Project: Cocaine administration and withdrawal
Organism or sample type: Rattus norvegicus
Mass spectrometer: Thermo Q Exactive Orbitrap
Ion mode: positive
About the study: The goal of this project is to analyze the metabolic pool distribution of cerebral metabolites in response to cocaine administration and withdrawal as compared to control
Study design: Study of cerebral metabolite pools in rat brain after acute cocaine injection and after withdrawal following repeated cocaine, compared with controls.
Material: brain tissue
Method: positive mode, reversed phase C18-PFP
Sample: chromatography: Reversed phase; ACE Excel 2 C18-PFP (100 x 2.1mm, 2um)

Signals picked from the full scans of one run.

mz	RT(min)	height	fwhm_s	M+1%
344.2	2.63	3.9e5	2	19
580.3	2.63	1.2e5	2	-
195.9	2.64	1.5e5	6	-
628.1	2.65	1.5e5	2	-
488.6	2.66	1.4e5	3	-
563.9	2.67	1.6e5	2	-
449.7	2.68	1.7e5	2	-
200.1	2.69	3.6e7	2	11
362.0	2.69	2.2e6	3	18
398.7	2.69	1.0e6	2	37
364.1	2.69	7.6e5	3	15
400.7	2.69	6.4e5	2	23
398.0	2.69	2.0e5	2	-
367.8	2.69	1.2e5	2	34
875.0	2.72	1.1e6	3	-
699.0	2.72	2.2e5	2	-
559.4	2.72	1.8e5	3	-
502.5	2.72	1.3e5	3	-
656.6	2.73	3.8e6	2	-
525.5	2.73	1.5e6	2	-
438.1	2.73	1.2e5	3	13
670.1	2.73	4.4e5	3	21
503.0	2.74	8.2e5	3	-
656.0	2.74	2.0e5	3	-
495.6	2.74	1.4e5	3	-
245.2	2.75	1.9e5	2	21
539.1	2.76	3.6e5	2	25
739.9	2.78	5.6e5	2	-
563.6	2.78	1.9e5	3	-
149.1	2.79	1.4e5	8	-
970.3	2.79	8.0e5	3	-
388.2	2.79	4.6e5	2	19
96.1	2.79	4.2e5	3	-
166.1	2.79	3.3e5	8	-
652.3	2.79	2.9e5	4	-
808.7	2.81	3.5e5	4	-
698.3	2.81	1.4e5	2	52
673.0	2.81	1.4e5	2	-
550.3	2.81	1.4e5	2	-
510.0	2.81	9.6e5	2	-
679.5	2.81	4.9e5	2	-
190.1	2.81	2.5e5	2	15
682.4	2.83	1.9e5	2	-
852.7	2.83	1.7e5	3	-
809.1	2.83	1.5e5	2	-
377.2	2.83	4.0e6	2	20
789.2	2.83	1.3e5	2	-
752.5	2.84	2.2e5	2	36
95.8	2.85	2.2e5	7	-
592.6	2.86	2.0e6	2	-
789.6	2.86	9.9e5	2	-
506.5	2.86	7.4e5	2	-
674.7	2.86	3.2e5	3	-
570.7	2.86	2.2e5	2	-
236.1	2.86	1.8e5	2	22
591.9	2.86	1.4e5	2	-
505.9	2.86	1.4e5	2	-
793.3	2.87	6.8e5	2	-
634.9	2.87	5.4e5	4	-
474.2	2.87	4.1e5	2	8
667.1	2.87	3.2e5	2	-
624.8	2.87	2.0e5	3	-
500.7	2.87	1.8e5	2	-
972.9	2.88	5.8e5	3	-
811.1	2.88	3.0e5	4	-
624.3	2.88	2.3e5	3	51
973.6	2.88	2.1e5	5	-
468.5	2.88	1.4e5	3	-
792.7	2.89	1.6e5	2	-
818.6	2.89	1.9e6	3	-
810.9	2.89	3.0e5	3	-
244.1	2.90	9.1e6	2	13
246.1	2.90	8.5e6	2	10
655.1	2.90	1.4e6	3	-
546.0	2.90	4.1e5	3	-
900.6	2.90	2.4e5	3	-
488.7	2.90	1.9e5	2	40
540.8	2.90	1.8e5	4	-
675.7	2.91	4.1e5	4	-
817.8	2.91	1.5e5	5	-
855.5	2.91	1.5e5	3	38
901.1	2.91	1.4e5	3	-
654.4	2.91	1.3e5	2	-
541.3	2.91	1.2e5	4	-
877.1	2.91	4.8e5	2	-
641.9	2.91	2.6e5	3	13
513.8	2.91	1.4e5	2	-
866.1	2.91	1.3e5	2	-
196.0	2.92	4.3e5	2	-
197.1	2.92	2.3e5	2	-
701.8	2.92	2.3e5	3	-
752.8	2.92	1.3e5	3	-
877.7	2.93	2.2e6	3	-
585.4	2.93	8.3e5	2	-
702.3	2.93	3.1e6	2	-
432.3	2.93	4.1e5	2	24
734.7	2.93	1.7e5	3	-
588.1	2.93	1.6e5	4	-
704.1	2.93	1.5e5	3	56
746.1	2.93	1.3e5	2	-
613.4	2.93	1.3e5	2	39
735.1	2.94	1.5e5	4	-
599.6	2.95	2.9e6	3	-
799.0	2.95	1.2e6	3	14
479.8	2.95	5.9e5	3	-
612.5	2.95	1.8e5	3	-
595.7	2.95	1.3e5	3	-
599.0	2.95	4.7e5	3	-
734.3	2.95	1.5e5	2	-
723.9	2.95	1.4e5	2	-
638.5	2.96	2.4e5	4	-
910.0	2.96	1.8e5	4	-
546.5	2.97	2.5e5	3	-
633.1	2.97	1.5e5	2	-
682.9	2.97	7.3e5	2	-
708.8	2.97	5.4e5	2	-
532.0	2.97	2.6e5	2	-
910.5	2.97	1.8e5	2	-
909.6	2.97	1.2e5	2	-
477.1	2.98	2.3e5	4	-
728.7	2.98	2.0e5	3	-
708.3	2.98	1.8e5	2	-
683.4	2.99	2.3e5	4	20
583.5	2.99	2.2e5	3	12
214.1	2.99	1.8e5	2	23
476.6	2.99	1.8e5	3	-
477.3	2.99	1.5e5	4	-
596.1	2.99	1.8e6	3	-
794.4	2.99	1.0e6	3	-
729.2	2.99	5.1e5	2	-
971.5	2.99	1.3e5	5	71
711.2	2.99	1.3e5	2	37
786.5	3.00	3.6e5	2	19
590.2	3.00	3.2e5	3	-
603.4	3.00	2.6e5	2	-
595.3	3.01	5.5e5	2	-
237.1	3.01	1.3e5	2	22
754.2	3.01	6.5e5	3	-
679.4	3.01	4.0e5	2	14
743.9	3.01	3.2e5	2	-
558.2	3.01	2.6e5	3	-
543.6	3.01	1.6e5	2	-
754.6	3.02	1.0e6	3	10
770.5	3.02	1.5e5	4	-
765.9	3.02	1.2e5	3	-
603.8	3.03	4.9e5	3	-
959.4	3.03	2.2e5	3	10
673.6	3.03	1.4e5	2	-
767.6	3.03	1.2e6	2	-
639.8	3.03	5.3e5	2	13
548.5	3.03	1.5e5	2	-
771.0	3.04	1.3e6	2	-
958.8	3.04	2.7e5	2	-
616.7	3.05	2.7e5	4	29
95.6	3.05	1.4e5	12	-
736.2	3.05	5.9e5	2	-
591.8	3.05	1.7e5	2	-
476.3	3.06	3.9e5	2	25
589.2	3.06	3.0e5	3	-
578.7	3.06	2.2e5	2	-
981.0	3.06	2.1e5	2	27
742.0	3.06	1.3e5	3	50
608.9	3.07	2.1e5	2	-
760.8	3.07	1.7e5	4	-
761.5	3.08	1.5e6	4	-
609.4	3.08	6.7e5	3	-
813.7	3.08	3.9e5	3	33
118.2	3.08	3.6e5	135	-
813.1	3.08	3.4e5	2	-
650.9	3.08	2.0e5	3	-
702.3	3.08	1.6e5	2	-
160.2	3.09	5.0e5	2	13
733.0	3.09	2.2e5	3	24
586.3	3.09	1.8e5	3	-
732.1	3.09	1.8e5	2	-
976.3	3.09	1.3e5	2	-
732.6	3.10	4.0e5	3	-
376.1	3.10	1.7e5	3	26
139.2	3.10	5.9e5	2	11
822.8	3.10	5.3e5	3	-
171.0	3.10	1.5e5	2	-
658.5	3.10	1.4e5	3	-
234.1	3.11	2.3e6	2	12
217.1	3.11	1.4e6	2	12
662.5	3.11	2.1e5	2	47
449.6	3.11	2.1e5	2	-
726.9	3.11	1.9e5	2	-
239.2	3.11	1.7e5	2	18
606.6	3.12	3.4e5	4	-
822.2	3.12	1.5e5	2	-
649.4	3.12	1.4e5	2	-
757.9	3.12	9.1e5	2	-
752.2	3.12	2.2e5	3	47
752.0	3.13	2.8e5	3	36
606.1	3.13	1.8e5	4	-
895.0	3.14	4.4e5	2	-
716.4	3.14	4.2e5	3	8
597.0	3.14	1.8e5	2	-
716.0	3.14	2.2e5	4	-
720.0	3.15	2.3e5	2	-
